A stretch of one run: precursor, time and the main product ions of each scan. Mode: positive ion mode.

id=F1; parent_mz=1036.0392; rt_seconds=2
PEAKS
943.990 100%; 115.036 33%; 944.993 22%; 526.505 8%
433.978 5%; 527.005 4%; 921.989 4%; 924.015 3%

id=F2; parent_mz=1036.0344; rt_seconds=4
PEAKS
943.989 100%; 944.990 20%; 526.502 19%; 115.034 19%
922.014 11%; 527.003 11%; 112.070 7%; 116.038 7%
946.005 6%

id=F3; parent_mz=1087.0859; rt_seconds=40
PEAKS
922.009 100%; 166.085 23%; 923.017 18%; 120.082 7%
924.009 4%; 149.055 3%; 166.117 3%; 605.119 3%
923.133 3%; 922.178 3%; 127.841 3%; 175.122 2%
438.195 2%; 318.129 2%; 432.251 2%

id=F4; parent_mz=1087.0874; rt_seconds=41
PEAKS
922.010 100%; 923.010 24%; 166.086 21%; 924.016 6%
167.089 4%; 924.083 4%; 95.016 3%; 485.307 3%
657.330 3%; 347.203 3%; 445.164 3%; 889.236 2%
371.172 2%; 572.194 2%; 146.084 2%; 455.219 2%
922.239 2%; 923.366 2%

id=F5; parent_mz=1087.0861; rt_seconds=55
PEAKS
922.010 100%; 923.010 23%; 166.086 17%; 924.014 3%
120.080 3%; 167.089 2%

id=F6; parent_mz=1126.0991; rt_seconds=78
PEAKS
205.096 100%; 188.069 32%; 203.051 27%; 922.007 23%
203.138 19%; 943.986 15%; 206.102 8%; 187.103 7%
144.085 7%; 1003.835 6%; 145.043 6%; 147.112 6%
521.236 6%; 561.276 6%; 90.879 6%; 229.123 5%
619.165 5%; 146.061 5%

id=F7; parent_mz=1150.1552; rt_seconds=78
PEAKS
229.154 100%; 230.157 24%; 231.169 11%; 233.150 11%
232.171 5%; 193.891 4%; 186.036 4%; 785.671 4%
161.194 4%; 183.151 4%; 945.093 3%; 146.977 3%
123.959 3%; 1122.804 3%; 226.156 3%; 522.262 3%
339.123 3%; 215.152 3%

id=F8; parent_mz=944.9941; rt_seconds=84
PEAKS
944.986 100%; 129.078 65%; 260.195 49%; 175.122 48%
668.519 48%; 548.218 46%; 822.035 45%; 378.149 45%
446.260 45%; 262.149 43%; 401.165 43%; 595.165 42%
417.238 41%; 637.342 41%; 267.132 40%; 323.135 40%
729.193 40%; 366.226 39%

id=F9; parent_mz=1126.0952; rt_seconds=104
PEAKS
205.097 100%; 188.070 67%; 922.005 25%; 943.990 18%
203.054 17%; 206.097 16%; 189.073 13%; 923.021 12%
144.082 11%; 138.078 7%; 944.993 7%; 132.083 6%
809.719 6%; 188.842 5%; 99.048 5%; 146.063 5%
312.117 5%; 60.954 5%

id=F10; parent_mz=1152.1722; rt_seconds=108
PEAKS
231.170 100%; 229.154 34%; 232.175 12%; 233.149 10%
227.086 7%; 86.098 6%; 943.988 5%; 387.210 5%
132.106 5%; 921.996 5%; 166.087 4%; 824.236 4%
515.276 4%; 169.170 4%; 250.120 4%; 514.153 4%
232.088 4%; 390.247 4%

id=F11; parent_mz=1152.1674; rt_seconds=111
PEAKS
231.168 100%; 229.154 38%; 233.147 27%; 232.173 19%
373.159 11%; 219.834 10%; 86.097 10%; 298.142 9%
957.718 9%; 373.958 9%; 120.075 8%; 810.737 8%
212.147 7%; 311.117 7%; 86.114 7%; 205.098 7%
228.029 7%; 209.012 7%

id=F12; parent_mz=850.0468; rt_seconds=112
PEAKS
807.998 100%; 809.006 16%; 244.126 15%; 803.176 15%
234.240 14%; 598.638 14%; 683.196 14%; 494.104 13%
280.134 13%; 211.112 13%; 391.706 12%; 773.257 12%
381.170 12%; 392.154 12%; 528.076 11%; 362.250 11%
432.215 11%; 571.168 11%

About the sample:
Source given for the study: Homo sapiens
MS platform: maXis
Preparation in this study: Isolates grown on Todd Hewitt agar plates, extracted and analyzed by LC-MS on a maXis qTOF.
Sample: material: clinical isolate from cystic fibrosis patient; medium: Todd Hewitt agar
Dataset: CF Strains Todd Hewitt Agar
Accession: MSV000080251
